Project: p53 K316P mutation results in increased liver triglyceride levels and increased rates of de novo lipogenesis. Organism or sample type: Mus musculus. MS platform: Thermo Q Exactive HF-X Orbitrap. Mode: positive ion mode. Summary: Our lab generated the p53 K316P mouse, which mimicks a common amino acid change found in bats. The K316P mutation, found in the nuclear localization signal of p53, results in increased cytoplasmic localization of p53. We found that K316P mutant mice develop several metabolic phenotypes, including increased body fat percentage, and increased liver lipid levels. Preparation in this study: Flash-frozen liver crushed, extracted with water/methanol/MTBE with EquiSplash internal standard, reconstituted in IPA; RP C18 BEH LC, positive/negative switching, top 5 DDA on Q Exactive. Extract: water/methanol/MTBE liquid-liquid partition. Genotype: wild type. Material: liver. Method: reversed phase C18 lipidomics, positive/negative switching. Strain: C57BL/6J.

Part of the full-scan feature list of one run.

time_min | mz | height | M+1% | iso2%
3.24 | 657.3417 | 7.0e5 | - | -
3.24 | 512.4163 | 6.4e5 | - | -
3.24 | 608.2160 | 5.7e5 | - | -
3.24 | 1926.9241 | 5.6e5 | - | -
3.26 | 228.2322 | 2.2e7 | 15 | -
3.26 | 376.3187 | 2.1e6 | 23 | -
3.26 | 684.3394 | 9.4e5 | - | -
3.26 | 737.4139 | 8.9e5 | - | -
3.26 | 378.3366 | 8.1e5 | - | -
3.26 | 1931.8837 | 8.0e5 | - | -
3.28 | 898.7861 | 5.6e5 | - | -
3.31 | 426.3576 | 2.6e7 | 29 | -
3.31 | 342.3365 | 1.3e6 | - | -
3.31 | 1108.7890 | 8.0e5 | - | -
3.31 | 1927.9319 | 6.7e5 | - | -
3.33 | 283.2631 | 1.0e6 | - | -
3.33 | 587.4769 | 8.0e5 | - | -
3.35 | 544.3373 | 4.7e6 | 37 | -
3.35 | 560.3110 | 1.1e6 | - | -
3.35 | 580.3599 | 1.1e6 | - | -
3.35 | 369.3553 | 9.8e5 | - | -
3.35 | 485.2634 | 9.2e5 | - | -
3.35 | 336.3259 | 8.8e5 | - | -
3.35 | 663.2451 | 6.9e5 | - | -
3.38 | 1039.6712 | 1.8e6 | 58 | -
3.38 | 641.5103 | 1.3e6 | - | -
3.38 | 475.2223 | 1.1e6 | - | -
3.40 | 459.2481 | 1.4e7 | 26 | 5
3.40 | 1017.6876 | 9.2e6 | 62 | 20
3.40 | 218.6945 | 1.8e6 | - | -
3.40 | 1018.6306 | 1.8e6 | 103 | -
3.40 | 1103.5482 | 1.4e6 | 84 | -
3.40 | 502.3476 | 1.1e6 | - | -
3.40 | 550.2586 | 1.1e6 | - | -
3.40 | 997.6808 | 9.4e5 | - | -
3.40 | 492.3072 | 8.1e5 | - | -
3.40 | 403.2840 | 7.8e5 | - | -
3.40 | 679.3342 | 7.5e5 | - | -
3.40 | 584.2503 | 6.5e5 | - | -
3.42 | 478.3292 | 2.3e7 | 22 | 7
3.42 | 1013.6541 | 1.6e7 | 52 | 20
3.42 | 534.2958 | 1.5e7 | 23 | 8
3.42 | 1024.7317 | 5.4e6 | 54 | 18
3.42 | 1154.6197 | 4.8e6 | 61 | -
3.42 | 1508.9874 | 2.1e6 | 72 | -
3.42 | 618.2461 | 2.0e6 | 37 | -
3.42 | 1045.5900 | 1.9e6 | 83 | -
3.42 | 507.4878 | 1.9e6 | - | -
3.42 | 496.5434 | 1.7e6 | - | -
3.42 | 596.2631 | 1.6e6 | - | -
3.42 | 1044.5858 | 1.5e6 | - | -
3.42 | 523.3006 | 1.5e6 | - | -
3.42 | 1540.9252 | 1.3e6 | - | -
3.42 | 1576.9044 | 1.3e6 | - | -
3.42 | 258.1101 | 1.3e6 | - | -
3.42 | 1046.7135 | 1.2e6 | - | -
3.42 | 515.3127 | 1.1e6 | - | -
3.42 | 580.2930 | 9.9e5 | - | -
3.42 | 526.4310 | 8.2e5 | - | -
3.42 | 594.3752 | 7.4e5 | - | -
3.42 | 1071.6087 | 7.2e5 | - | -
3.42 | 419.2549 | 7.1e5 | - | -
3.45 | 254.2477 | 2.5e7 | 17 | -
3.45 | 313.2735 | 3.7e6 | 23 | -
3.45 | 551.3815 | 2.7e6 | 34 | -
3.45 | 237.2212 | 1.7e6 | - | -
3.45 | 1132.6377 | 1.6e6 | 78 | -
3.45 | 219.2107 | 1.4e6 | - | -
3.45 | 876.7993 | 1.2e6 | - | -
3.45 | 511.3884 | 1.2e6 | - | -
3.45 | 286.3104 | 1.0e6 | - | -
3.45 | 508.4924 | 1.0e6 | - | -
3.45 | 444.3687 | 8.4e5 | - | -
3.45 | 567.3538 | 8.3e5 | - | -
3.47 | 890.5456 | 2.1e7 | 52 | 19
3.47 | 525.1805 | 6.2e6 | 24 | -
3.47 | 393.0863 | 4.4e6 | 21 | -
3.47 | 368.3520 | 3.4e6 | - | -
3.47 | 352.3207 | 2.4e6 | - | -
3.47 | 374.3033 | 2.1e6 | - | -
3.47 | 337.0234 | 1.9e6 | - | -
3.47 | 335.2943 | 1.1e6 | - | -
3.47 | 972.4810 | 8.6e5 | 101 | -
3.47 | 449.1479 | 6.8e5 | - | -
3.47 | 606.3762 | 6.5e5 | - | -
3.49 | 697.3619 | 2.5e7 | 43 | 10
3.49 | 1290.6307 | 2.3e7 | 71 | 28
3.49 | 1295.5860 | 1.9e7 | 76 | 34
3.49 | 700.3137 | 1.8e7 | 38 | 11
3.49 | 1273.6038 | 1.8e7 | 79 | 33
3.49 | 724.4098 | 1.7e7 | 40 | 9
3.49 | 738.4256 | 1.7e7 | 39 | 12
3.49 | 675.2608 | 1.4e7 | 31 | 13
3.49 | 1926.9278 | 2.8e6 | 118 | -
3.49 | 1291.1319 | 2.6e6 | 45 | -
3.49 | 1931.8841 | 2.5e6 | 121 | 72
3.49 | 678.3317 | 2.3e6 | - | -
3.49 | 736.4092 | 2.2e6 | 44 | -
3.49 | 1609.2846 | 2.1e6 | 115 | -
3.49 | 1311.5610 | 1.7e6 | 88 | -
3.49 | 309.2785 | 1.7e6 | - | -
3.49 | 641.2982 | 1.3e6 | - | -
3.49 | 1611.2628 | 1.2e6 | - | -
3.49 | 632.4840 | 1.0e6 | 51 | -
3.49 | 453.1442 | 7.7e5 | - | -
3.51 | 452.3733 | 7.6e6 | 32 | 6
3.51 | 681.3429 | 5.7e6 | - | -
3.51 | 631.5026 | 4.3e6 | - | -
3.51 | 696.3802 | 3.8e6 | - | -
3.51 | 682.3632 | 3.5e6 | 45 | -
3.51 | 663.4924 | 3.5e6 | 40 | -
3.51 | 710.3947 | 2.3e6 | - | -
3.51 | 1294.1104 | 1.7e6 | - | -
3.51 | 695.3562 | 1.2e6 | - | -
3.51 | 977.9388 | 1.1e6 | - | -
3.51 | 878.5433 | 1.1e6 | - | -
3.51 | 623.5002 | 1.0e6 | - | -
3.51 | 1360.7080 | 8.6e5 | - | -
3.51 | 570.4561 | 7.7e5 | - | -
3.54 | 528.3929 | 4.9e6 | - | -
3.54 | 346.3333 | 1.6e6 | 27 | -
3.54 | 504.3446 | 1.6e6 | 23 | -
3.54 | 634.4990 | 1.2e6 | 43 | -
3.54 | 630.4698 | 9.2e5 | - | -
3.54 | 608.4856 | 6.5e5 | 31 | -
3.54 | 268.2997 | 5.8e5 | - | -
3.56 | 916.5615 | 5.3e6 | 60 | 20
3.56 | 538.3510 | 7.0e5 | - | -
3.56 | 470.3847 | 5.9e5 | 29 | -
3.58 | 633.5174 | 1.7e6 | - | -
3.58 | 632.5076 | 1.6e6 | - | -
3.60 | 454.2927 | 9.1e6 | 26 | -
3.60 | 476.2747 | 1.4e6 | 29 | -
3.60 | 498.2570 | 8.0e5 | - | -
3.62 | 533.5044 | 1.1e6 | 37 | -
3.65 | 242.2480 | 5.2e6 | 17 | -
3.65 | 643.5137 | 6.2e5 | - | -
3.67 | 394.3680 | 6.1e5 | 29 | -
3.74 | 487.3528 | 6.6e6 | 24 | 5
3.74 | 286.2720 | 2.4e6 | 22 | -
3.74 | 509.3346 | 8.5e5 | 24 | -
3.76 | 280.2638 | 2.8e7 | 19 | 2
3.76 | 263.2372 | 9.8e6 | 21 | 2
3.76 | 480.3090 | 5.0e6 | 26 | 4
3.76 | 245.2266 | 3.7e6 | 22 | -
3.76 | 559.5206 | 3.6e6 | 42 | 7
3.76 | 302.2457 | 1.7e6 | 20 | -
3.76 | 339.2896 | 1.3e6 | 23 | -
3.76 | 502.2911 | 7.8e5 | 30 | -
3.81 | 548.3716 | 3.8e6 | 33 | -
3.81 | 540.3669 | 1.1e6 | 28 | -
3.83 | 563.2663 | 1.8e6 | 44 | 8
3.83 | 478.3897 | 8.8e5 | 33 | -
3.83 | 480.3446 | 7.9e5 | 27 | -
3.94 | 408.2938 | 6.5e5 | 30 | -
3.96 | 547.5204 | 7.9e5 | 37 | -
3.98 | 758.5696 | 1.1e6 | 47 | -
4.00 | 482.3612 | 4.4e6 | 25 | 4
4.05 | 644.4963 | 7.8e5 | - | -
4.07 | 510.3563 | 1.4e7 | 28 | 5
4.09 | 268.2638 | 6.7e6 | 18 | -
4.14 | 508.3773 | 1.4e6 | 30 | -
4.20 | 620.4102 | 8.5e5 | 41 | -
4.22 | 358.3683 | 1.7e6 | 25 | -
4.26 | 1031.4951 | 1.2e6 | 82 | 38
4.28 | 672.5267 | 5.6e5 | 37 | -
4.33 | 435.3950 | 1.5e6 | 29 | -
4.35 | 475.3876 | 6.9e5 | 27 | -
4.42 | 428.3737 | 1.5e7 | 28 | 3
4.44 | 446.3606 | 6.1e5 | - | -
4.46 | 298.3468 | 3.3e6 | 21 | -
4.48 | 511.5200 | 2.7e6 | 39 | -
4.50 | 454.3891 | 1.1e7 | 31 | 5
4.52 | 872.7696 | 3.9e6 | - | -
4.52 | 601.5185 | 2.9e6 | 47 | -
4.52 | 599.5035 | 2.5e6 | 41 | -
4.52 | 577.5196 | 2.1e6 | 45 | -
4.52 | 898.7848 | 2.0e6 | 63 | -
4.52 | 576.5047 | 2.0e6 | - | -
4.52 | 758.5686 | 1.6e6 | 50 | -
4.52 | 896.7700 | 1.6e6 | - | -
4.52 | 900.7998 | 1.5e6 | 54 | -
4.52 | 870.7541 | 9.4e5 | 47 | -
4.52 | 877.8037 | 8.3e5 | - | -
4.52 | 573.4888 | 7.7e5 | - | -
4.52 | 786.5980 | 7.3e5 | - | -
4.52 | 250.1779 | 7.2e5 | - | -
4.52 | 604.5372 | 6.9e5 | - | -
4.52 | 848.7694 | 6.8e5 | - | -
4.52 | 846.7535 | 6.1e5 | - | -
4.52 | 922.7841 | 5.8e5 | - | -
4.52 | 625.5159 | 5.6e5 | - | -
4.55 | 590.4745 | 1.7e6 | 38 | -
4.57 | 297.2899 | 1.9e6 | 21 | -
4.57 | 316.3209 | 1.1e6 | 28 | -
4.57 | 404.3132 | 7.2e5 | - | -
4.57 | 906.6717 | 5.9e5 | - | -
4.59 | 537.5352 | 9.3e6 | 37 | 7
4.59 | 370.3679 | 1.3e6 | - | -
4.59 | 311.2942 | 8.1e5 | - | -
